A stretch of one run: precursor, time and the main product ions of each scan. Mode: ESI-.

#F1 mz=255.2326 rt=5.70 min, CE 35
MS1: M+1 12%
255.233|100%

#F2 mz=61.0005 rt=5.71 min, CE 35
60.992|100%

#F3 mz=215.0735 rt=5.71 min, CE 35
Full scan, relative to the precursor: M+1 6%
215.074|100%, 66.965|24%, 149.115|13%, 65.957|12%, 147.100|8%, 144.008|5%, 144.000|5%, 93.053|4%, 142.996|3%, 126.904|3%, 138.039|3%, 159.011|3%, 122.893|3%, 186.897|3%, 92.049|2%, 139.042|2%, 158.007|1%, 172.003|1%

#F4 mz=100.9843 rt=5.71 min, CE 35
56.995|100%, 58.029|37%, 60.992|36%, 61.987|30%, 57.071|27%, 56.974|25%

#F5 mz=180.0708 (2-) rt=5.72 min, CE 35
83.049|100%, 81.033|25%, 103.919|9%, 61.987|8%, 84.052|4%, 145.050|2%, 74.993|2%, 127.039|2%, 79.956|2%

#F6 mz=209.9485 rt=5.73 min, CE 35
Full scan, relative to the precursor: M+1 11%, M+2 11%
61.987|100%, 209.949|51%, 141.001|2%, 156.012|2%

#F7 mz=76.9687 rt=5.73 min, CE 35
76.969|100%, 59.984|3%, 59.966|3%

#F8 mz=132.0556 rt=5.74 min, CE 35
91.029|100%, 132.056|77%, 67.029|55%, 105.045|22%, 65.013|15%, 81.045|15%, 77.013|11%, 93.000|10%, 64.018|6%, 50.002|6%

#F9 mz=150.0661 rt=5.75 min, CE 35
103.919|100%, 67.029|93%, 109.040|82%, 150.066|67%, 108.055|65%, 91.029|39%, 81.045|37%, 79.956|33%, 136.015|19%, 65.013|18%, 58.029|14%, 103.915|14%, 120.996|13%, 73.989|10%

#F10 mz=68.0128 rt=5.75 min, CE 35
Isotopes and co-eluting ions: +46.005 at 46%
68.013|100%, 50.002|39%, 65.997|2%, 61.379|2%, 53.568|1%, 56.312|1%

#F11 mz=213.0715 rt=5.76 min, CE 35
64.969|100%, 149.116|57%, 63.961|50%, 147.100|36%, 142.004|24%, 141.001|20%, 93.053|16%, 92.049|13%, 136.043|12%, 157.015|10%, 137.046|8%, 156.012|8%, 148.112|7%, 65.968|7%, 146.097|5%, 66.965|3%

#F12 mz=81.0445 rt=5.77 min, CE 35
81.045|100%, 65.013|18%, 64.018|5%

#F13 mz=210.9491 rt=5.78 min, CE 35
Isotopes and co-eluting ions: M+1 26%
61.987|100%, 64.969|42%, 210.949|41%, 148.112|24%, 63.961|21%, 141.001|17%, 146.097|17%, 92.049|12%, 156.012|9%, 136.043|8%, 62.984|2%, 134.027|2%

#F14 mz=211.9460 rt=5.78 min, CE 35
64.969|100%, 148.112|63%, 63.961|47%, 141.001|39%, 146.097|39%, 92.049|30%, 136.043|24%, 156.012|20%, 61.987|4%, 134.027|3%, 93.033|3%

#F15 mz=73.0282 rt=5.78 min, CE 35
73.028|100%, 72.992|1%

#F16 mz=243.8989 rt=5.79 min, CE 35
61.987|100%, 243.899|28%, 197.906|23%, 151.912|3%

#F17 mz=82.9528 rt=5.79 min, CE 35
82.953|100%, 66.958|6%, 81.033|1%

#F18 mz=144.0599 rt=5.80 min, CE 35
99.924|100%, 99.066|84%, 65.013|68%, 62.962|54%, 53.027|49%

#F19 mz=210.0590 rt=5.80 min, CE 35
61.987|100%, 210.059|4%, 141.001|3%, 156.012|2%

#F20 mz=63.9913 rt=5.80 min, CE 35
63.991|100%

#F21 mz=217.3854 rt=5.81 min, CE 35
126.904|100%, 187.108|69%, 173.092|56%, 130.086|34%, 124.890|21%, 61.987|20%, 62.923|17%, 117.946|16%, 155.118|15%, 67.034|15%, 100.891|14%

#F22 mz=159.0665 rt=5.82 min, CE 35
78.918|100%, 61.987|60%, 159.066|40%, 132.055|31%, 65.013|26%, 106.040|22%, 118.040|12%, 119.048|11%, 115.075|10%, 93.053|10%, 91.029|9%, 118.941|9%, 113.096|6%, 85.028|6%, 59.012|4%, 144.043|4%, 83.093|4%, 97.065|4%

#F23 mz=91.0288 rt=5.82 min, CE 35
91.029|100%, 74.990|30%, 50.002|24%, 59.013|9%, 64.018|5%, 75.961|5%, 59.966|5%, 86.948|2%, 65.013|2%, 78.089|2%

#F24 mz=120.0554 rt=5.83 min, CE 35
120.056|100%, 61.987|11%, 79.029|4%, 65.013|3%, 67.098|2%, 69.944|2%, 73.063|2%, 65.997|2%, 107.082|2%, 73.056|2%, 104.898|2%, 73.066|2%, 92.109|2%

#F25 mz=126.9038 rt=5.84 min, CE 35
126.904|100%

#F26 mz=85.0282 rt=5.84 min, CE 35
85.028|100%, 68.955|70%

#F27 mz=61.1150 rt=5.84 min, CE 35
60.992|100%

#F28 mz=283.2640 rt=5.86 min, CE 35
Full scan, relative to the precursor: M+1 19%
283.264|100%

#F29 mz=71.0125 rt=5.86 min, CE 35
71.013|100%

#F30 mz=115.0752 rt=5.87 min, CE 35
115.075|100%, 71.049|33%, 59.013|27%, 71.013|11%, 86.889|5%, 82.984|5%, 66.922|5%

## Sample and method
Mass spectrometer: Q Exactive
Study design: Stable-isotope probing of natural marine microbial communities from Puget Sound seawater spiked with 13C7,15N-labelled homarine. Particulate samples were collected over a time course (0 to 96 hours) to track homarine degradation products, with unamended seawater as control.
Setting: Puget Sound seawater, 8 m depth, summer
Latitude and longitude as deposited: 48.15 N, 123.01 W
Material: marine particulate matter on filter
Treatment: 13C7,15N-labelled homarine
Method: HILIC negative mode DDA
Dose: 90 nM
Time: 48 hours
Title: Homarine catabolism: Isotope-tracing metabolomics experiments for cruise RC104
